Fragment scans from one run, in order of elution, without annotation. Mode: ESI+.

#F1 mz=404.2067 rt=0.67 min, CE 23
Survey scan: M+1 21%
345.7167|38 / 228.9606|100 / 218.7912|44 / 132.9142|40 / 112.9424|32 / 107.9503|33

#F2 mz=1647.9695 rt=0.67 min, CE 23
1212.4120|83 / 1173.7006|82 / 743.2575|100 / 272.8443|81 / 239.3222|76

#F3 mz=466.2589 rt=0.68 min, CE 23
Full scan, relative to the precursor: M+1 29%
301.6985|84 / 283.8453|86 / 237.1275|100 / 197.1615|79 / 141.9447|89 / 135.1495|84 / 71.9220|78

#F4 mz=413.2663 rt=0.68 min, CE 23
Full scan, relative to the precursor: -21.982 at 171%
413.2665|100 / 260.2709|10 / 230.1151|10 / 229.0142|10 / 100.9367|11 / 88.1135|10

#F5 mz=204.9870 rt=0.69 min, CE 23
204.9867|100 / 202.0895|23 / 88.9783|33 / 79.9674|11

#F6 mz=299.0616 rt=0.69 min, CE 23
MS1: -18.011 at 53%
225.1279|100 / 104.8805|52 / 91.8829|50

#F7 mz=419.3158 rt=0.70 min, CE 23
228.9744|56 / 228.9591|100 / 160.8474|35 / 159.1125|37 / 107.8890|32 / 66.9668|30 / 64.0726|32 / 50.0172|30

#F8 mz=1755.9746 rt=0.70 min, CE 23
1099.9946|50 / 712.7950|51 / 641.5387|56 / 539.5062|52 / 445.6396|51 / 347.2392|51 / 288.1245|47 / 258.3121|51 / 202.0894|100 / 161.4498|56 / 158.6200|44

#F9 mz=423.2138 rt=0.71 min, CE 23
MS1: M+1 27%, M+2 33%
423.2141|100 / 296.6879|6 / 104.0713|5 / 91.9893|5 / 62.9880|5

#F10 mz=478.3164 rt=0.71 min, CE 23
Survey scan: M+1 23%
373.6804|46 / 282.7086|50 / 228.9640|55 / 202.0894|100 / 106.9204|47 / 88.9783|49 / 72.9067|47 / 64.0009|44 / 55.0319|49 / 54.0771|56

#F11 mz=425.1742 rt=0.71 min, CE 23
425.1753|77 / 329.1456|25 / 228.9622|100 / 203.9916|25 / 69.9777|25

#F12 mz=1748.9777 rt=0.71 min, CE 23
668.7065|53 / 614.0330|55 / 424.7256|58 / 404.4644|50 / 285.9373|46 / 202.0895|100 / 195.0413|49 / 191.4619|49 / 158.9802|46

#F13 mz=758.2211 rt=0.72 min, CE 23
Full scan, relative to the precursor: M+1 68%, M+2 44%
758.2181|7 / 503.1077|53 / 475.0040|6 / 429.0879|58 / 415.0369|46 / 383.3345|5 / 359.0280|37 / 355.0699|44 / 341.0173|12 / 299.0618|100 / 295.1037|14 / 281.0509|51 / 239.0954|15 / 228.9662|26 / 225.0436|16 / 221.0849|17 / 167.0558|7 / 153.9328|5 / 149.0450|7 / 106.0096|6 / 88.9779|6

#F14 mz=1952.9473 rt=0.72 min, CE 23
1906.2726|51 / 1651.0016|48 / 1194.9384|47 / 845.8223|43 / 627.6074|41 / 583.1618|46 / 517.1482|42 / 213.8071|45 / 202.0894|100

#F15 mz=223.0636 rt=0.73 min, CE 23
223.0635|100 / 154.0029|13 / 153.1799|13 / 152.9123|14 / 104.8556|12

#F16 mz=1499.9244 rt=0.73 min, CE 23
1201.1409|100 / 513.9833|85 / 447.0777|81 / 380.8603|83 / 237.1982|83

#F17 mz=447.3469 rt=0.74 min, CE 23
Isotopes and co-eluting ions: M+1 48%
429.1448|40 / 282.1666|33 / 228.9720|100 / 222.8972|33 / 88.9783|51 / 53.9448|37

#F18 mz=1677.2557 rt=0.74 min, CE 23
1382.6969|58 / 697.9107|89 / 602.5098|63 / 228.9714|100 / 228.9590|58

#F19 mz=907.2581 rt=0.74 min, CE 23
624.3802|76 / 583.6089|84 / 430.0895|100 / 356.0713|64 / 353.7088|72 / 228.9707|89 / 94.9809|71

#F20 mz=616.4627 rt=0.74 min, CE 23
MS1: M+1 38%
616.4659|51 / 605.1664|55 / 528.6240|50 / 380.1302|56 / 202.0893|100

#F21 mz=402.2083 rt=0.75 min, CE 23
399.3761|50 / 239.2151|57 / 228.9646|100 / 97.1171|57

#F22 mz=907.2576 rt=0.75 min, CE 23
895.2041|100 / 633.1945|85 / 626.2789|99 / 149.0581|82 / 145.1028|75 / 133.0399|78 / 109.9321|72 / 104.0803|83 / 98.0048|78

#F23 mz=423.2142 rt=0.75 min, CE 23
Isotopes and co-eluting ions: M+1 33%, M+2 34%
352.3211|41 / 251.0852|46 / 228.9674|100 / 218.2178|38 / 125.0226|38

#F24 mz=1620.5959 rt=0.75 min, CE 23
1436.4121|24 / 1281.4009|21 / 1166.2891|25 / 620.5226|20 / 393.2003|19 / 376.3218|19 / 296.7029|18 / 268.9879|22 / 203.0840|23 / 202.0777|100

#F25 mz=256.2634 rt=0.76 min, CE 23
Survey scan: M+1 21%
256.2636|100 / 256.1843|1

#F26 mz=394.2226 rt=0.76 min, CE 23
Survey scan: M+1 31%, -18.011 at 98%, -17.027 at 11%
215.9134|17 / 202.0777|100 / 126.6770|14 / 87.4818|14 / 82.7738|16 / 78.7246|16 / 76.7868|17 / 74.9225|18 / 62.4961|16 / 54.6742|17 / 53.5036|17 / 51.6584|16

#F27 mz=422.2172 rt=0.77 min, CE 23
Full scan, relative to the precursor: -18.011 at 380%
228.9625|100 / 84.0274|26 / 76.0234|27 / 61.9137|27 / 51.0238|24

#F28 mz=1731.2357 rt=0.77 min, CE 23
1474.2501|34 / 863.0140|28 / 845.6038|31 / 792.1750|28 / 232.8100|26 / 227.6446|33 / 222.4802|23 / 203.0812|37 / 202.0778|100 / 158.0028|25

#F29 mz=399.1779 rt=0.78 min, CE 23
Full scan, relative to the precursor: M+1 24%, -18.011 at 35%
399.1777|100 / 370.7636|2 / 202.0782|12 / 193.9710|2 / 104.9127|2 / 88.9781|3 / 55.9762|2

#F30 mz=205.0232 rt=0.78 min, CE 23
205.0233|100 / 203.0839|10 / 202.0777|36 / 199.0771|8 / 100.8764|6 / 94.0184|7 / 90.8864|7 / 88.9785|11 / 66.9254|7 / 64.0828|7

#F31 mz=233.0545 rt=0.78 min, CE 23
233.0547|97 / 203.0830|15 / 202.0781|100 / 124.1314|15 / 88.9785|25 / 74.9284|16

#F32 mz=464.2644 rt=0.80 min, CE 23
335.9548|14 / 288.9635|14 / 203.0809|16 / 202.0779|100 / 87.0768|13

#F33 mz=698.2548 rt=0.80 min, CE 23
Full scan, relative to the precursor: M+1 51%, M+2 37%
630.5202|100 / 591.5237|88 / 509.9354|86 / 484.1481|82 / 228.9686|90 / 185.8994|81 / 178.0209|84 / 171.1843|93 / 153.0482|91

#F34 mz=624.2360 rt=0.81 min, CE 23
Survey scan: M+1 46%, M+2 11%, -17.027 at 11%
436.3396|44 / 356.0460|44 / 316.7802|40 / 228.9663|100 / 177.8625|39 / 132.0487|36 / 79.0035|46

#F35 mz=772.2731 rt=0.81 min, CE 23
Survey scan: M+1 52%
604.4266|66 / 560.2751|54 / 497.3382|54 / 484.0836|50 / 377.0631|55 / 202.0893|100 / 194.9401|56 / 80.9482|49

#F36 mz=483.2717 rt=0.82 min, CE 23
399.9944|100 / 208.9245|83 / 189.0554|81 / 88.9781|97 / 70.9134|91 / 60.0550|76

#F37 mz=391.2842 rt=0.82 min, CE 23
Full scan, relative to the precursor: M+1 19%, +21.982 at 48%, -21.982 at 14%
295.7351|96 / 279.4964|92 / 221.6736|73 / 168.2600|88 / 167.5052|100 / 167.1427|81 / 121.3633|86 / 94.3157|79 / 91.3318|83 / 78.7893|92 / 70.4882|80 / 67.3634|87 / 63.9637|77 / 50.6870|80

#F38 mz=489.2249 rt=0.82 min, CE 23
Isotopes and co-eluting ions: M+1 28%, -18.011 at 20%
489.2247|100 / 469.7607|5 / 228.9682|5 / 224.8176|6 / 142.1266|5 / 81.9451|6

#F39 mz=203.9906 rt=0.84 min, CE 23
203.9906|100 / 111.5821|9 / 88.6678|11 / 87.3209|10 / 84.5097|11 / 82.7154|10 / 68.8023|10 / 67.5607|10 / 66.3546|12 / 54.1136|13 / 50.6083|11

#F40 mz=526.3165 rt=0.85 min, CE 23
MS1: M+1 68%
403.3581|85 / 290.7405|81 / 275.2589|91 / 274.9774|100

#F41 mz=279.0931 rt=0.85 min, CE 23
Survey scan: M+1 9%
279.0929|100 / 62.9200|7

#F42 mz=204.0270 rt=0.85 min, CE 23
204.0269|100 / 103.9727|12 / 89.0454|11

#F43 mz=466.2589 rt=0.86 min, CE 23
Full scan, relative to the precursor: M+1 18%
368.3732|80 / 349.0513|100 / 312.9558|98 / 228.9626|97 / 133.9850|93 / 91.9214|86

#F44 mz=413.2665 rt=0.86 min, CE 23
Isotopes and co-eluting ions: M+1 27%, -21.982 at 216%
413.2658|100 / 202.0894|23 / 177.0973|12 / 103.9179|12 / 94.9805|12

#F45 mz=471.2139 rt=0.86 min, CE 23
471.2138|100 / 385.2857|18 / 239.8898|14 / 228.9695|16 / 222.7695|13 / 203.0712|14 / 202.0895|26

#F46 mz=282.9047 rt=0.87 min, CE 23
159.0311|92 / 90.8961|100 / 70.9352|98

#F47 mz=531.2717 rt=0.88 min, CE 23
531.2712|100 / 333.9706|22 / 219.4487|28 / 199.6607|22 / 129.8032|21 / 114.5499|26 / 90.7538|24 / 76.9001|25

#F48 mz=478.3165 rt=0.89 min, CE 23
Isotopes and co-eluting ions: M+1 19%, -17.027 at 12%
314.8015|48 / 202.0893|100 / 182.8730|80 / 144.8450|48

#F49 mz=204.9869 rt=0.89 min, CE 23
204.9869|100 / 202.0896|24 / 129.9956|15 / 112.9705|12 / 108.0250|12 / 88.9783|19 / 66.9155|13 / 64.9602|12

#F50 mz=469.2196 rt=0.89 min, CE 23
469.2203|100 / 419.9879|21 / 362.7311|22 / 339.2109|25 / 234.7481|23 / 220.0714|22 / 138.8822|22

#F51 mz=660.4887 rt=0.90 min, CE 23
590.3386|41 / 392.9987|39 / 228.9744|69 / 228.9597|100 / 89.0597|49 / 70.9448|37

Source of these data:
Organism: Homo sapiens
MS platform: Thermo Orbitrap Exploris 240
Material: cultured fibroblast cells
Treatment: HCMV infection (TB40/E-GFP)
Strain: HFF-hTERT fibroblasts
Time: 24 hours post infection
This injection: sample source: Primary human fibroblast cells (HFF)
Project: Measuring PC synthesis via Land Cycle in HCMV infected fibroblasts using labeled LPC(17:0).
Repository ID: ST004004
